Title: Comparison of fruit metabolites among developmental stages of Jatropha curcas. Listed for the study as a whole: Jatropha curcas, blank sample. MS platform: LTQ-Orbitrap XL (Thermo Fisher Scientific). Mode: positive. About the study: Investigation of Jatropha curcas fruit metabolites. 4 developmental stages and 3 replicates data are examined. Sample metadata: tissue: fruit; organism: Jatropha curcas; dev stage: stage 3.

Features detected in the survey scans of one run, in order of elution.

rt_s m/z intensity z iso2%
768 360.041 1.4e5 - -
768 842.680 5.9e4 - -
768 1142.490 5.9e4 - -
768 577.980 3.9e4 - -
770 476.097 4.4e5 1 6
770 206.531 3.1e5 - -
770 638.150 2.8e5 1 -
770 214.517 1.7e5 - -
770 198.542 1.2e5 - -
770 215.536 1.1e5 2 -
770 977.455 7.5e4 - -
770 227.044 5.8e4 - -
770 284.134 5.6e4 - -
770 358.043 4.4e4 - -
770 659.290 4.4e4 3 -
770 375.050 4.0e4 - -
770 869.178 3.9e4 - -
772 449.069 2.2e5 1 -
772 431.058 9.2e4 - -
772 367.081 9.0e4 - -
772 383.145 7.2e4 - -
772 323.069 5.6e4 - -
772 447.035 4.6e4 - -
774 261.144 1.5e5 - -
774 491.198 3.9e4 - -
776 503.282 1.2e5 - -
776 130.526 7.2e4 - -
776 256.118 6.2e4 - -
776 276.049 5.0e4 - -
778 204.027 3.4e5 - -
778 818.914 2.4e5 - -
778 195.063 1.1e5 - -
778 188.092 8.4e4 - -
778 306.166 7.7e4 - -
778 268.061 7.0e4 - -
778 329.139 5.6e4 - -
778 233.024 5.6e4 - -
778 190.995 5.6e4 - -
778 232.022 5.0e4 - -
778 1125.684 4.9e4 - -
778 237.091 4.8e4 - -
778 279.047 4.3e4 - -
780 250.051 1.8e5 1 -
780 203.139 1.8e5 - -
780 269.082 1.7e5 - -
780 223.058 1.4e5 - -
780 196.154 7.7e4 - -
780 371.145 6.4e4 - -
780 236.089 5.0e4 - -
780 203.053 4.4e4 - -
782 209.024 7.6e4 - -
782 389.203 6.0e4 - -
782 194.042 4.4e4 - -
782 135.102 4.0e4 - -
782 282.155 4.0e4 - -
782 509.199 3.8e4 - -
784 177.034 4.7e5 - -
784 127.039 3.4e5 1 -
784 176.032 2.0e5 - -
784 297.058 1.8e5 1 -
784 151.097 8.9e4 - -
784 134.063 7.4e4 - -
784 1146.754 6.1e4 - -
784 178.027 4.8e4 - -
786 189.123 2.8e5 - -
786 227.035 8.6e4 - -
786 237.019 5.0e4 - -
786 135.065 4.2e4 - -
788 314.144 1.8e5 - -
788 290.171 8.3e4 - -
788 297.118 6.8e4 - -
788 512.161 6.6e4 - -
788 419.213 3.9e4 - -
788 328.160 3.9e4 - -
788 149.081 3.9e4 - -
790 303.105 7.1e4 - -
792 538.127 4.3e5 1 7
792 298.150 4.0e5 1 -
792 352.103 1.7e5 1 -
792 326.181 9.6e4 - -
792 190.050 7.9e4 - -
792 190.144 5.6e4 - -
792 101.060 4.0e4 - -
792 305.081 3.8e4 - -
794 166.121 1.6e5 - -
794 682.183 1.5e5 1 -
794 537.103 1.1e5 1 -
794 689.114 9.6e4 - -
794 159.076 9.1e4 - -
794 352.055 6.0e4 - -
794 449.224 5.9e4 - -
794 206.102 5.8e4 - -
794 276.050 4.9e4 - -
796 127.039 3.6e5 - -
796 146.081 7.3e4 - -
798 171.029 1.7e5 - -
798 124.039 1.6e5 - -
798 206.531 1.4e5 - -
798 357.040 1.2e5 - -
800 665.156 5.9e4 - -
800 398.066 4.9e4 - -
800 417.097 3.9e4 - -
800 156.138 3.8e4 - -
802 212.092 1.9e5 - -
802 346.197 1.2e5 - -
802 618.166 4.1e4 - -
804 510.022 1.4e5 - -
804 262.165 4.5e4 - -
804 161.081 4.1e4 - -
804 535.271 4.1e4 - -
806 130.008 1.9e5 - -
806 512.161 9.5e4 - -
808 186.118 6.3e4 - -
808 492.995 5.6e4 - -
809 527.048 9.7e4 - -
809 116.053 6.7e4 - -
809 430.065 5.7e4 - -
809 339.522 4.7e4 - -
811 181.011 6.0e4 - -
811 430.192 5.1e4 - -
811 269.113 5.0e4 - -
811 1147.758 4.2e4 - -
815 563.934 6.3e4 - -
815 106.992 5.1e4 - -
815 207.985 4.5e4 - -
817 127.039 3.3e5 - -
817 251.034 2.2e5 1 -
817 206.048 1.0e5 - -
817 553.261 6.5e4 - -
817 385.092 6.4e4 - -
817 156.084 5.5e4 - -
817 370.113 4.2e4 - -
819 1118.723 1.6e5 1 -
819 611.287 1.4e5 1 -
819 235.185 1.0e5 - -
819 419.214 1.0e5 - -
819 139.531 4.3e4 - -
819 158.005 4.0e4 - -
821 215.139 9.8e4 - -
821 834.407 9.7e4 - -
821 235.175 6.9e4 - -
821 184.133 4.9e4 - -
821 235.169 3.9e4 - -
821 412.202 3.8e4 - -
821 378.044 3.7e4 - -
823 166.123 3.1e5 - -
823 298.114 6.6e4 - -
823 243.650 5.9e4 - -
823 564.268 4.6e4 - -
825 520.261 1.5e5 - -
826 217.155 3.2e5 1 -
826 144.066 9.8e4 - -
826 286.128 9.7e4 - -
826 206.531 5.6e4 - -
826 976.453 5.1e4 2 -
826 342.300 3.9e4 - -
826 334.161 3.8e4 - -
828 403.045 2.6e5 1 -
828 447.209 1.6e5 - -
828 355.064 1.2e5 1 -
828 449.069 9.0e4 - -
828 537.103 9.0e4 - -
828 682.183 9.0e4 - -
828 689.114 8.6e4 1 -
828 227.045 8.2e4 2 -
828 253.118 7.0e4 - -
828 235.031 4.0e4 - -
828 367.024 3.9e4 - -
828 214.517 3.9e4 - -
830 127.039 3.2e5 - -
830 259.129 6.9e4 - -
830 519.092 6.6e4 - -
830 171.029 4.5e4 - -
830 367.161 3.8e4 - -
830 209.127 3.8e4 - -
832 512.161 2.7e5 1 -
832 411.700 9.0e4 - -
832 417.198 6.2e4 - -
832 288.192 5.9e4 - -
834 201.008 6.3e4 - -
836 173.076 3.1e5 2 -
836 150.073 1.3e5 - -
836 348.176 7.6e4 - -
836 125.986 7.1e4 - -
836 345.144 6.7e4 - -
836 378.045 4.2e4 - -
838 433.229 2.2e5 1 -
838 411.951 8.5e4 - -
838 167.013 5.3e4 - -
838 116.976 3.9e4 - -
840 297.040 7.6e4 - -
840 418.170 7.5e4 - -
840 267.134 4.6e4 - -
842 547.237 2.4e5 3 -
843 163.097 1.6e5 - -
843 145.086 1.2e5 - -
843 325.149 1.2e5 - -
843 342.176 4.6e4 - -
843 127.075 4.4e4 - -
845 350.193 9.6e4 - -
845 297.108 9.2e4 1 -
847 240.134 1.0e5 - -
847 235.186 5.9e4 - -
847 376.171 5.0e4 - -
847 329.128 4.4e4 - -
847 216.159 4.0e4 - -
849 121.086 3.2e5 - -
849 315.029 2.8e5 1 -
849 199.060 1.1e5 - -
849 162.523 8.8e4 - -
849 449.087 7.5e4 - -
849 559.087 7.0e4 - -
849 111.044 5.0e4 - -
849 171.528 4.9e4 - -
849 693.145 4.6e4 - -
849 232.042 4.2e4 - -
851 361.035 2.8e5 1 -
851 267.047 2.6e5 1 -
851 513.082 1.5e5 - -
851 183.036 1.4e5 - -
851 415.045 1.2e5 - -
851 606.167 1.2e5 - -
851 157.050 1.1e5 - -
851 613.098 1.1e5 - -
851 153.018 1.0e5 - -
851 149.060 7.9e4 - -
851 982.453 7.2e4 2 -
851 264.039 7.2e4 - -
851 153.017 6.9e4 - -
851 235.175 6.6e4 - -
851 706.183 6.4e4 - -
851 281.113 6.1e4 - -
851 456.072 5.8e4 - -
851 629.951 5.8e4 3 -
851 305.123 5.7e4 - -
851 375.087 5.4e4 - -
851 475.103 4.9e4 - -
851 168.065 4.9e4 - -
851 461.050 4.6e4 - -
853 818.412 2.5e5 - -
853 467.082 1.3e5 - -
853 314.047 1.0e5 - -
853 212.531 8.9e4 - -
853 233.044 6.0e4 - -
853 367.063 4.8e4 - -
853 221.536 3.7e4 - -
855 138.112 2.3e5 - -
855 103.075 2.2e5 - -
855 166.144 2.0e5 - -
855 143.068 1.6e5 - -
855 485.050 7.2e4 - -
855 260.160 4.7e4 - -
855 191.049 3.8e4 - -
857 296.824 1.8e5 - -
857 320.134 1.0e5 - -
857 609.066 9.0e4 - -
857 709.082 6.2e4 - -
857 444.732 5.9e4 - -
857 421.055 5.4e4 - -
859 103.112 3.4e5 - -
859 605.272 1.2e5 3 -
859 182.081 9.8e4 - -
859 375.050 9.0e4 - -
859 345.144 8.9e4 - -
859 173.076 8.7e4 - -
859 290.171 6.4e4 - -
859 553.595 5.3e4 - -
859 164.071 5.0e4 - -
859 325.089 4.3e4 - -
859 256.020 4.1e4 - -
859 141.055 3.8e4 - -
860 301.050 4.1e5 1 -
860 535.030 3.1e5 1 -
860 383.019 2.6e5 1 -
860 181.073 2.5e5 - -
860 545.072 2.2e5 1 -
860 171.029 1.9e5 - -
860 367.150 1.6e5 - -
860 1124.682 1.2e5 - -
860 317.182 1.1e5 - -
860 307.001 8.5e4 - -
860 146.018 8.0e4 - -
860 166.531 7.3e4 - -
860 365.008 6.8e4 - -
860 361.139 6.0e4 - -
860 326.008 5.7e4 - -
860 401.029 5.7e4 - -
860 415.198 5.6e4 - -
860 469.134 5.4e4 - -
860 527.061 5.0e4 - -
860 504.171 4.8e4 - -
860 155.023 4.6e4 - -
860 445.072 4.4e4 - -
860 305.993 4.1e4 - -
860 328.043 4.1e4 - -
860 487.145 3.9e4 - -
860 426.041 3.9e4 - -
860 303.029 3.8e4 - -
862 141.959 7.5e4 - -
862 391.219 7.0e4 - -
862 219.134 6.3e4 - -
866 607.018 1.6e5 - -
866 465.103 1.1e5 1 -
866 339.107 9.3e4 - -
866 362.192 5.2e4 - -
866 318.202 4.5e4 - -
868 842.096 4.1e5 1 -
868 333.082 2.3e5 1 -
868 478.023 2.1e5 - -
868 483.002 1.8e5 1 -
868 180.087 1.3e5 - -
868 1016.431 1.3e5 2 -
868 497.054 1.2e5 - -
868 492.012 1.0e5 1 -
868 350.108 9.5e4 - -
868 507.984 9.0e4 - -
868 825.070 8.3e4 - -
868 435.020 8.2e4 - -
868 260.043 7.5e4 - -
868 583.060 6.8e4 - -
868 473.096 5.6e4 - -
868 859.122 5.5e4 - -
868 1021.312 5.4e4 - -
868 476.034 4.8e4 - -
868 202.107 4.4e4 - -
870 215.103 7.0e4 - -
870 617.060 6.4e4 - -
870 450.994 4.7e4 - -
870 677.956 4.0e4 3 -
872 867.213 4.1e4 - -
874 199.060 1.6e5 - -
874 181.050 1.2e5 - -
874 757.198 9.7e4 1 -
876 415.219 4.5e4 - -
878 506.150 4.6e5 1 -
878 319.102 3.2e5 - -
878 654.203 1.8e5 1 -
878 489.124 1.3e5 1 -
878 301.092 5.9e4 - -
878 513.082 5.6e4 - -
878 264.039 4.8e4 - -
878 149.060 4.6e4 - -
878 511.105 4.6e4 - -
878 318.166 4.0e4 - -
878 399.198 4.0e4 - -
878 548.256 3.7e4 - -
879 382.171 7.5e4 - -
879 235.175 6.8e4 - -
879 211.060 5.6e4 - -
879 229.071 4.8e4 - -
881 192.581 2.6e5 - -
881 166.082 8.6e4 - -
881 674.578 7.2e4 - -
881 184.068 6.8e4 - -
883 674.076 2.0e5 - -
883 673.825 1.3e5 2 -
883 189.076 6.8e4 - -
883 834.909 6.2e4 - -
883 609.801 5.1e4 - -
885 176.032 1.1e5 - -
885 201.008 7.6e4 - -
885 203.139 5.7e4 - -
885 250.050 4.9e4 - -
885 564.601 4.0e4 - -
887 310.149 2.0e5 - -
887 113.060 1.0e5 - -
887 131.070 8.6e4 - -
887 421.134 7.6e4 - -
887 159.065 6.6e4 - -
887 295.129 6.6e4 - -
887 368.145 5.2e4 - -
887 363.086 5.1e4 - -
889 195.123 4.7e5 1 -
889 240.180 4.2e5 1 -
889 217.105 1.3e5 - -
889 212.149 9.2e4 - -
889 1159.329 7.0e4 1 -
889 120.024 6.4e4 - -
889 226.165 5.4e4 - -
889 1013.271 4.1e4 - -
889 190.065 3.9e4 - -
891 412.202 4.7e4 - -
891 1146.754 4.4e4 1 34
893 551.351 1.5e5 - -
893 243.170 1.0e5 - -
893 201.993 8.3e4 - -
893 297.040 8.0e4 - -
893 385.092 5.4e4 - -
893 475.240 5.2e4 - -
895 251.034 2.3e5 - -
895 151.039 8.7e4 - -
896 384.115 6.6e4 - -
896 162.071 6.2e4 - -
896 682.133 5.7e4 - -
896 274.176 4.2e4 - -
898 334.845 3.0e5 3 -
898 551.853 1.1e5 - -
898 138.055 1.1e5 - -
898 501.764 6.0e4 - -
898 461.261 5.8e4 - -
